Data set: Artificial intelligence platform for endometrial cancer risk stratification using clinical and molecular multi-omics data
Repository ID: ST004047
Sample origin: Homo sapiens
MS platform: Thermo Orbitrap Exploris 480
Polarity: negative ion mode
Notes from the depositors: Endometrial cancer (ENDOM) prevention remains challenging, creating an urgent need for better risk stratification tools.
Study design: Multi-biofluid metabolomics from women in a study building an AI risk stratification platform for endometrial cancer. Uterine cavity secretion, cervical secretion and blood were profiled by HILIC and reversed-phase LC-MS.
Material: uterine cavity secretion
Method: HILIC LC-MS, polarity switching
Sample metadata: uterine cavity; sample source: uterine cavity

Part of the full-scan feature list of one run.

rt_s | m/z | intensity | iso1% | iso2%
297 | 89.024 | 2.0e7 | - | -
298 | 102.020 | 7.2e6 | 3 | -
303 | 89.024 | 1.7e7 | - | -
303 | 141.017 | 6.1e6 | 5 | -
303 | 148.044 | 5.9e6 | 5 | 5
305 | 229.144 | 3.9e6 | 14 | -
309 | 819.873 | 1.8e7 | 23 | 5
309 | 855.849 | 1.7e7 | 23 | 34
310 | 882.868 | 3.2e7 | 22 | 4
310 | 1005.902 | 2.8e7 | 27 | 6
310 | 879.894 | 7.9e6 | 25 | 6
310 | 1002.912 | 4.6e6 | 25 | 5
311 | 89.024 | 2.0e7 | - | -
311 | 948.915 | 1.6e7 | 26 | 6
311 | 944.887 | 1.5e8 | 26 | 9
311 | 185.022 | 2.9e7 | 5 | 1
311 | 104.989 | 7.0e6 | - | -
312 | 128.035 | 1.1e8 | - | -
312 | 146.046 | 5.0e6 | - | -
314 | 129.039 | 6.2e6 | 12 | -
316 | 79.957 | 1.8e7 | - | -
317 | 124.007 | 3.3e8 | 0 | 5
317 | 125.011 | 7.1e6 | - | -
317 | 249.022 | 6.1e6 | 4 | 2
317 | 105.019 | 6.9e6 | 5 | -
319 | 278.981 | 5.3e6 | 13 | -
319 | 132.030 | 5.1e6 | 6 | -
320 | 242.034 | 1.2e7 | 7 | 5
321 | 116.072 | 5.8e7 | 6 | -
321 | 180.067 | 2.4e7 | 10 | -
321 | 271.004 | 9.2e6 | 4 | 9
322 | 337.044 | 8.8e7 | 11 | 2
323 | 113.024 | 3.9e6 | 8 | -
323 | 882.868 | 4.6e6 | 22 | -
324 | 360.071 | 2.4e7 | 13 | 2
325 | 215.033 | 8.3e6 | 7 | 32
325 | 89.024 | 1.8e7 | - | -
325 | 255.087 | 1.6e7 | 14 | 2
325 | 211.098 | 4.5e6 | 13 | -
328 | 173.057 | 1.8e7 | 7 | 1
328 | 367.105 | 4.6e6 | 13 | 3
331 | 182.057 | 1.7e7 | 7 | 1
331 | 242.044 | 4.5e6 | 6 | -
332 | 165.040 | 1.2e7 | 6 | 2
333 | 114.056 | 2.7e7 | - | -
335 | 75.009 | 6.3e6 | - | -
335 | 135.030 | 8.4e7 | - | -
335 | 179.056 | 1.7e7 | 7 | -
336 | 167.021 | 1.2e7 | 6 | -
336 | 145.014 | 5.3e6 | 6 | -
336 | 101.024 | 4.2e6 | 5 | -
337 | 75.009 | 5.9e6 | 3 | -
337 | 136.033 | 3.9e6 | - | -
339 | 293.049 | 5.9e6 | 9 | 3
343 | 264.041 | 1.2e7 | 7 | 5
354 | 165.005 | 5.7e6 | 7 | -
354 | 290.020 | 4.4e6 | 6 | 5
355 | 245.043 | 1.2e7 | 7 | 2
357 | 195.051 | 2.7e7 | 7 | -
358 | 89.024 | 1.1e7 | - | -
362 | 156.991 | 4.3e7 | 5 | 8
363 | 88.040 | 1.0e7 | - | -
363 | 384.037 | 5.3e6 | 12 | 10
363 | 134.047 | 1.1e7 | 5 | -
363 | 165.041 | 5.4e6 | 6 | -
365 | 286.060 | 2.6e7 | 9 | 4
365 | 166.018 | 1.1e7 | 5 | 5
369 | 88.040 | 4.1e7 | 4 | -
369 | 118.051 | 3.3e7 | 5 | 1
369 | 74.025 | 7.3e6 | - | -
369 | 130.062 | 4.2e6 | - | -
371 | 89.024 | 1.4e7 | - | -
377 | 195.051 | 1.0e8 | 7 | 1
380 | 308.099 | 9.3e6 | 13 | -
384 | 74.025 | 1.0e7 | 3 | -
387 | 117.019 | 4.1e7 | 5 | 1
387 | 73.030 | 8.5e6 | 4 | -
389 | 329.087 | 6.3e6 | 12 | 8
389 | 183.018 | 4.7e6 | 7 | 10
390 | 145.062 | 7.0e7 | 5 | -
390 | 127.051 | 7.2e6 | 6 | -
392 | 174.041 | 4.1e7 | 7 | -
396 | 154.062 | 5.6e7 | 6 | -
396 | 104.035 | 1.0e7 | 4 | 1
399 | 133.014 | 1.3e7 | 5 | -
401 | 102.056 | 1.3e7 | 4 | -
401 | 146.046 | 1.0e8 | 5 | 1
401 | 128.035 | 1.4e7 | 5 | -
401 | 134.047 | 5.2e6 | 5 | -
401 | 359.045 | 3.8e6 | 16 | -
402 | 168.028 | 4.4e7 | 6 | 1
403 | 250.031 | 4.3e7 | 7 | 2
403 | 332.034 | 1.8e7 | 11 | 3
403 | 414.037 | 1.4e7 | 13 | 3
403 | 89.024 | 1.2e7 | - | -
404 | 496.040 | 9.0e6 | 15 | 3
404 | 578.043 | 7.0e6 | 18 | 5
404 | 660.046 | 4.7e6 | 25 | -
406 | 141.011 | 3.9e6 | - | -
407 | 221.067 | 6.3e6 | 12 | -
408 | 236.015 | 5.8e6 | 7 | -
409 | 87.009 | 5.0e6 | - | -
410 | 410.987 | 8.8e6 | - | -
410 | 427.019 | 5.2e6 | 13 | -
410 | 345.016 | 4.9e6 | 13 | -
411 | 574.993 | 1.0e7 | 16 | -
411 | 492.990 | 6.7e6 | 14 | -
411 | 509.022 | 5.2e6 | - | -
411 | 328.984 | 5.0e6 | - | -
411 | 99.006 | 4.8e6 | - | -
411 | 127.001 | 4.4e6 | - | -
411 | 141.017 | 4.6e8 | 4 | 1
411 | 387.026 | 1.2e8 | 11 | 2
411 | 305.023 | 9.8e7 | 10 | 2
411 | 469.029 | 6.3e7 | 13 | 3
411 | 223.020 | 3.9e7 | 7 | -
411 | 551.032 | 3.5e7 | 15 | -
411 | 633.035 | 1.9e7 | 17 | 6
411 | 656.996 | 1.4e7 | 20 | -
411 | 738.999 | 1.3e7 | 21 | 7
411 | 821.002 | 9.3e6 | 23 | 6
411 | 715.038 | 8.1e6 | 20 | -
411 | 903.005 | 6.4e6 | 24 | 9
413 | 242.080 | 7.5e6 | - | -
414 | 179.056 | 1.8e8 | 7 | 1
414 | 239.077 | 3.7e7 | 9 | 2
414 | 161.046 | 1.6e7 | 6 | 2
414 | 87.009 | 5.8e6 | 5 | -
415 | 214.049 | 1.3e7 | 6 | -
419 | 99.007 | 4.0e6 | - | -
421 | 364.951 | 5.3e6 | 8 | 4
422 | 200.945 | 1.2e7 | 2 | 5
422 | 282.948 | 1.0e7 | 5 | 6
422 | 172.958 | 4.2e6 | - | -
423 | 96.960 | 1.6e7 | - | -
423 | 154.062 | 6.8e6 | 9 | -
423 | 134.047 | 4.1e6 | 5 | -
423 | 89.024 | 1.1e7 | - | -
425 | 195.051 | 5.9e6 | 9 | -
426 | 628.056 | 5.9e6 | 20 | 5
426 | 606.074 | 5.8e6 | - | -
429 | 78.959 | 5.2e6 | - | -
432 | 78.959 | 5.2e6 | - | -
435 | 78.959 | 4.0e6 | - | -
460 | 89.024 | 1.1e7 | - | -
462 | 302.052 | 1.9e7 | 13 | 2
462 | 320.062 | 1.6e7 | 13 | 3
462 | 194.906 | 5.3e6 | - | -
463 | 342.044 | 9.3e6 | 13 | 3
463 | 126.905 | 8.6e6 | - | -
463 | 240.051 | 8.3e6 | 11 | 1
471 | 566.157 | 9.7e6 | 22 | 6
471 | 383.119 | 6.3e6 | 15 | 4
473 | 78.959 | 7.4e6 | - | -
474 | 89.024 | 1.2e7 | - | -
478 | 78.959 | 8.0e6 | - | -
478 | 96.970 | 3.9e6 | - | -
484 | 126.905 | 1.4e7 | - | -
484 | 78.959 | 8.2e6 | - | -
486 | 78.959 | 8.3e6 | - | -
486 | 140.012 | 7.0e6 | - | -
494 | 611.145 | 7.3e6 | 26 | 10
494 | 305.069 | 4.0e6 | 28 | -
495 | 126.905 | 1.3e7 | - | -
497 | 89.024 | 1.2e7 | - | -
499 | 78.959 | 5.2e6 | - | -
504 | 78.959 | 4.9e6 | - | -
506 | 78.959 | 4.6e6 | - | -
519 | 141.017 | 4.8e6 | - | -
523 | 89.024 | 1.3e7 | - | -
525 | 89.024 | 1.6e7 | 3 | -
534 | 89.024 | 1.5e7 | - | -
540 | 89.024 | 1.7e7 | 3 | -
554 | 145.098 | 5.1e6 | 6 | -
556 | 89.025 | 1.5e7 | - | -
571 | 89.024 | 2.0e7 | 3 | 1
590 | 89.024 | 1.9e7 | - | -
594 | 194.906 | 7.6e6 | - | -
596 | 116.929 | 4.9e6 | - | -
596 | 172.958 | 5.2e6 | - | -
599 | 89.024 | 1.3e7 | - | -
649 | 76.970 | 4.1e6 | - | -
654 | 76.970 | 6.4e6 | - | -
665 | 94.981 | 2.6e7 | - | -
665 | 76.970 | 1.0e7 | - | -
676 | 89.024 | 8.2e6 | - | -
681 | 76.970 | 8.9e6 | - | -
681 | 116.929 | 1.9e7 | - | -
681 | 119.017 | 5.3e6 | - | -
694 | 76.970 | 8.1e6 | - | -
